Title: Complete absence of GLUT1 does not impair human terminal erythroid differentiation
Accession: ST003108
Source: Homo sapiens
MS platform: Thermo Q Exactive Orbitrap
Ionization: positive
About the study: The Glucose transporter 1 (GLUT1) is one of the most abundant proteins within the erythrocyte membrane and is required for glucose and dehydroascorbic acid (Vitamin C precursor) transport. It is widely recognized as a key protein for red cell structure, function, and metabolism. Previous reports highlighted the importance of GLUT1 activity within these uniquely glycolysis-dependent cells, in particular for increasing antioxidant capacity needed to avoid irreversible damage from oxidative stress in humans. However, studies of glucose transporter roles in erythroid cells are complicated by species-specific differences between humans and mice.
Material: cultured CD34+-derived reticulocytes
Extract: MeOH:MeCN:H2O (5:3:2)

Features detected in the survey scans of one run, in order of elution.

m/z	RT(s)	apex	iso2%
813.6831	226	1.2e5	-
435.3057	226	1.2e5	-
785.5862	226	1.2e5	-
104.0307	226	1.2e5	-
337.1666	226	1.2e5	-
407.7470	226	1.1e5	-
171.9837	226	1.1e5	-
810.5990	226	1.1e5	-
114.5185	226	1.1e5	-
734.5682	226	1.1e5	-
857.4682	226	1.1e5	-
380.2089	226	1.1e5	-
857.6687	226	1.1e5	-
83.5178	226	1.1e5	-
308.0908	226	1.0e5	-
213.0099	226	9.7e4	-
398.7617	226	9.5e4	-
315.9287	226	9.2e4	-
326.8789	226	9.2e4	-
295.0254	226	8.9e4	-
274.9022	226	8.1e4	-
184.0177	226	7.6e4	-
70.4962	226	7.4e4	-
794.6042	226	7.1e4	-
788.6143	226	7.1e4	-
343.9236	226	6.2e4	-
339.1826	226	5.9e4	-
228.0073	227	2.8e5	-
157.9939	227	1.8e5	-
190.9781	227	1.3e5	-
187.9806	227	1.3e5	-
83.5366	227	1.2e5	-
779.7939	227	1.2e5	-
83.0381	227	1.0e5	-
93.0057	227	9.9e4	-
191.0144	227	9.9e4	-
750.5415	227	9.3e4	-
172.9907	227	9.3e4	-
102.5328	227	8.6e4	-
108.5250	227	7.9e4	-
221.9938	227	6.9e4	-
159.9895	227	6.6e4	-
420.7563	227	5.4e4	-
317.6596	227	2.7e5	-
178.0062	227	1.6e5	-
382.2715	227	1.4e5	-
318.6570	227	1.3e5	-
175.9540	227	1.1e5	-
224.9880	227	9.3e4	-
97.9541	227	8.2e4	-
144.9886	227	8.2e4	-
354.9315	227	7.8e4	-
141.9516	227	2.1e5	-
118.9676	227	2.1e5	-
275.6328	227	2.1e5	-
135.9275	227	1.9e5	-
276.6330	227	1.5e5	-
267.6466	227	1.5e5	-
714.6419	227	1.4e5	-
248.8625	227	1.3e5	-
518.3211	227	1.3e5	-
120.9690	227	1.3e5	-
102.5089	227	1.2e5	-
108.5233	227	9.5e4	-
288.1599	227	8.9e4	-
155.9670	227	7.5e4	-
160.9836	228	2.4e5	-
119.9573	228	2.2e5	-
151.9798	228	1.8e5	-
181.9777	228	1.3e5	-
329.2698	228	1.3e5	-
198.0171	228	1.2e5	-
171.9593	228	1.2e5	-
164.9904	228	1.1e5	-
147.9934	228	1.0e5	-
419.7556	228	9.6e4	-
193.0063	228	9.2e4	-
115.0158	228	7.9e4	-
347.1086	228	7.1e4	-
271.8942	228	6.9e4	-
157.9885	228	2.3e5	-
406.7476	228	2.2e5	-
322.8844	228	1.9e5	-
219.9758	228	1.2e5	-
97.9919	228	1.1e5	-
255.9386	228	9.1e4	-
177.9521	228	7.8e4	-
159.9863	228	7.5e4	-
378.2408	228	6.8e4	-
213.1096	228	5.9e4	-
128.0194	228	5.1e4	-
190.9668	228	2.7e5	-
271.9162	228	1.8e5	-
137.9228	228	1.7e5	-
399.7637	228	9.7e4	-
151.9408	228	9.6e4	-
346.1085	228	7.4e4	-
116.9623	229	2.1e5	-
69.4958	229	2.0e5	-
779.4271	229	1.7e5	-
289.6410	229	1.4e5	-
381.2590	229	1.3e5	-
385.7479	229	1.2e5	-
418.7473	229	1.1e5	-
312.8545	229	1.0e5	-
162.9832	229	9.6e4	-
121.9569	229	9.6e4	-
69.4944	229	8.5e4	-
281.8562	229	7.5e4	-
295.1486	229	6.0e4	-
179.9854	229	2.2e5	-
82.0145	229	1.3e5	-
203.0217	229	1.3e5	-
256.9156	229	1.2e5	-
141.0063	229	6.2e4	-
192.9639	229	9.8e4	-
175.9602	229	8.6e4	-
234.0972	229	7.3e4	-
522.3554	230	2.8e5	-
98.9847	230	1.3e5	-
81.0455	230	7.3e4	-
89.0035	230	1.1e5	-
158.9487	230	2.6e5	-
160.9492	230	2.3e5	-
286.9058	230	1.7e5	-
113.0715	230	1.5e5	-
241.0017	230	8.7e4	-
225.9115	230	7.8e4	-
142.9764	230	6.3e4	-
114.9566	231	1.4e5	-
162.9446	231	9.7e4	-
354.8401	231	9.2e4	-
243.0023	231	9.2e4	-
183.9618	231	6.3e4	-
145.0352	231	5.6e4	-
145.9297	231	5.1e4	-
254.9152	231	2.1e5	-
274.8573	231	1.7e5	-
249.9130	231	1.6e5	-
144.0655	231	7.7e4	-
205.9688	231	6.2e4	-
293.8547	231	4.5e4	-
153.9824	231	1.8e5	-
857.4678	231	1.4e5	-
245.8795	231	1.3e5	-
159.9827	231	8.6e4	-
69.0456	231	8.1e4	-
100.0762	231	7.0e4	-
130.0499	231	5.1e4	-
153.9590	232	2.1e5	-
714.5586	232	1.7e5	-
78.5011	232	1.2e5	-
272.8809	232	9.4e4	-
132.0037	232	5.5e4	-
213.8888	232	1.9e5	-
80.0503	232	8.4e4	-
779.7897	232	6.9e4	-
196.9933	232	5.3e4	-
92.0375	232	5.2e4	-
225.8892	232	4.6e4	-
270.8863	232	1.6e5	-
420.7874	232	1.3e5	-
315.8840	232	8.4e4	-
172.9905	232	8.3e4	-
133.9746	232	6.8e4	-
228.0073	232	6.1e4	-
190.9786	232	5.5e4	-
130.5334	233	2.6e5	-
857.5686	233	1.3e5	-
659.6694	233	1.1e5	-
227.9826	233	8.6e4	-
445.1196	233	7.4e4	-
94.5029	233	6.1e4	-
281.8562	233	5.8e4	-
779.6088	233	1.2e5	-
78.4990	233	8.8e4	-
114.9715	234	1.6e5	-
308.8574	234	2.3e5	-
199.9877	234	2.2e5	-
215.9794	234	2.2e5	-
314.8493	234	1.0e5	-
191.9619	234	7.6e4	-
84.0815	234	7.5e4	-
224.1280	234	5.2e4	-
119.0140	234	2.5e5	-
133.9737	234	1.0e5	-
129.9514	234	1.0e5	-
130.9331	234	9.0e4	-
200.8574	234	8.9e4	-
101.0117	234	8.7e4	-
303.8834	235	2.8e5	-
138.9589	235	2.4e5	-
294.8626	235	1.3e5	-
273.8913	235	8.6e4	-
337.8511	235	8.1e4	-
176.9593	235	7.1e4	-
299.9123	235	2.1e5	-
173.9564	235	1.7e5	-
68.4905	235	1.6e5	-
310.8553	235	1.4e5	-
132.9302	235	1.4e5	-
278.8612	235	9.9e4	-
714.4740	235	9.9e4	-
404.8157	235	8.1e4	-
387.8136	235	7.9e4	-
374.7317	235	7.1e4	-
123.9681	235	5.9e4	-
173.9533	235	5.2e4	-
225.8890	235	5.2e4	-
180.0217	235	1.7e5	-
166.4864	235	1.7e5	-
81.9382	235	1.6e5	-
285.3992	235	1.4e5	-
301.8865	235	1.2e5	-
83.4982	235	9.8e4	-
167.9818	235	7.4e4	-
445.1198	235	7.4e4	-
175.4917	236	8.3e4	-
90.9039	236	1.8e5	-
133.9599	236	9.9e4	-
71.9302	236	8.9e4	-
275.8645	236	2.1e5	-
264.8860	236	1.1e5	-
306.8940	236	1.1e5	-
131.0228	236	9.3e4	-
94.9662	236	8.9e4	-
157.0058	236	8.7e4	-
97.9329	236	8.5e4	-
454.6931	236	6.4e4	-
89.4842	236	6.3e4	-
714.9729	237	1.1e5	-
255.9386	237	7.1e4	-
236.8332	237	2.3e5	-
224.0114	237	2.3e5	-
300.9202	237	2.0e5	-
162.4717	237	1.9e5	-
129.9586	237	1.9e5	-
139.9955	237	1.6e5	-
248.8622	237	1.4e5	-
714.5582	237	1.4e5	-
276.8964	237	1.2e5	-
304.8912	237	1.2e5	-
357.8228	237	9.6e4	-
263.9083	237	9.2e4	-
129.9541	237	9.2e4	-
505.7486	237	8.8e4	-
281.3730	237	8.1e4	-
150.9912	237	7.5e4	-
168.9985	237	7.2e4	-
89.5301	237	6.4e4	-
226.8966	237	6.2e4	-
148.4743	237	2.6e5	-
354.7683	237	2.4e5	-
204.9408	237	1.9e5	-
291.8842	237	1.6e5	-
172.8625	237	1.4e5	-
218.8673	237	1.4e5	-
135.9921	237	1.2e5	-
714.8087	237	1.2e5	-
714.7252	237	1.2e5	-
336.8022	237	1.1e5	-
197.0007	237	1.1e5	-
136.9663	237	8.9e4	-
290.8867	237	8.9e4	-
160.9694	237	8.6e4	-
99.9697	237	8.3e4	-
395.7951	237	7.5e4	-
495.7194	237	5.4e4	-
86.7544	237	4.8e4	-
143.9626	238	1.8e5	-
133.9745	238	1.3e5	-
181.9928	238	1.1e5	-
145.9732	238	1.1e5	-
99.5152	238	1.0e5	-
81.9957	238	7.1e4	-
178.9492	238	6.2e4	-
92.0063	238	2.1e5	-
112.9721	238	1.7e5	-
87.5058	238	1.3e5	-
714.6419	238	1.2e5	-
81.9996	238	1.2e5	-
243.3951	238	9.7e4	-
109.5164	238	7.0e4	-
89.0034	238	2.3e5	-
295.8703	238	2.1e5	-
126.9555	238	1.7e5	-
316.7966	238	1.6e5	-
230.8899	238	1.4e5	-
160.9643	238	1.2e5	-
262.8773	238	1.2e5	-
267.8311	238	1.1e5	-
109.9620	238	1.0e5	-
392.7919	238	9.5e4	-
245.8654	238	9.4e4	-
193.4328	238	9.1e4	-
120.9651	238	8.7e4	-
83.4989	238	7.9e4	-
113.9310	238	4.3e4	-
80.0502	239	1.1e5	-
297.8676	239	6.8e4	-
464.7221	239	1.9e5	-
183.9818	239	1.4e5	-
105.5202	239	1.2e5	-
327.9182	239	1.1e5	-
96.0114	239	1.1e5	-
127.9796	239	9.8e4	-
84.9383	239	9.3e4	-
245.8548	239	9.0e4	-
257.8983	239	8.6e4	-
201.9907	239	8.4e4	-
366.7976	239	8.2e4	-
217.8599	239	8.1e4	-
300.8969	239	7.5e4	-
124.9676	239	7.1e4	-
247.8628	239	1.7e5	-
142.9556	239	1.4e5	-
363.7894	239	1.2e5	-
261.8944	239	8.8e4	-
109.9894	239	8.4e4	-
127.4573	239	8.1e4	-
201.8648	239	7.2e4	-
320.7922	239	6.6e4	-
117.9801	239	6.1e4	-
179.9906	239	5.6e4	-
364.7975	239	5.4e4	-
316.8909	239	1.5e5	-
193.9889	239	1.5e5	-
190.9433	239	1.2e5	-
779.4270	239	1.1e5	-
110.9643	239	9.6e4	-
102.9548	239	5.7e4	-
156.9941	240	1.3e5	-
133.9743	240	1.1e5	-
165.9942	240	1.0e5	-
150.9880	240	2.2e5	-
247.9430	240	2.1e5	-
124.9777	240	1.3e5	-
313.9284	240	1.1e5	-
135.9259	240	7.2e4	-
152.4890	240	2.3e5	-
172.9905	240	1.1e5	-
184.4276	240	1.1e5	-
168.9985	240	1.0e5	-
94.9662	240	6.6e4	-
151.9864	240	6.6e4	-
95.0444	240	6.6e4	-
129.9791	241	2.2e5	-
110.9536	241	2.1e5	-
272.9018	241	2.0e5	-
105.9541	241	1.8e5	-
166.9542	241	1.7e5	-
152.9624	241	1.6e5	-
138.9566	241	1.3e5	-
83.9305	241	1.2e5	-
109.9697	241	9.7e4	-
244.9071	241	9.7e4	-
132.9749	241	9.4e4	-
129.9541	241	8.4e4	-
254.8438	241	7.7e4	-
125.4717	241	7.6e4	-
106.9674	241	7.3e4	-
137.4826	241	6.6e4	-
78.4997	241	2.7e5	-
152.4773	241	2.6e5	-
137.9641	241	2.6e5	-
234.9563	241	2.5e5	-
147.9705	241	2.5e5	-
127.9611	241	2.4e5	-
70.9426	241	2.4e5	-
77.5011	241	2.2e5	-
143.0395	241	2.2e5	-
123.9645	241	2.1e5	-
161.9694	241	2.0e5	-
157.9738	241	2.0e5	-
98.0165	241	1.7e5	-
153.9981	241	1.7e5	-
184.9891	241	1.4e5	-
98.9726	241	1.3e5	-
98.9697	241	1.3e5	-
117.9669	241	1.2e5	-
101.0120	241	1.2e5	-
96.9724	241	1.1e5	-
67.9976	241	1.1e5	-
102.0134	241	1.0e5	-
69.9955	241	8.4e4	-
95.9540	241	7.9e4	-
271.8940	241	7.8e4	-
243.8994	241	7.7e4	-
70.9587	241	7.4e4	-
193.0063	241	7.1e4	-
76.9338	241	5.2e4	-
68.4959	241	2.3e5	-
86.0070	241	1.9e5	-
200.9722	241	1.8e5	-
90.9483	241	1.3e5	-
166.9830	241	1.2e5	-
155.9669	241	1.2e5	-
67.9358	241	9.9e4	-
135.9700	241	8.9e4	-
170.9850	241	7.0e4	-
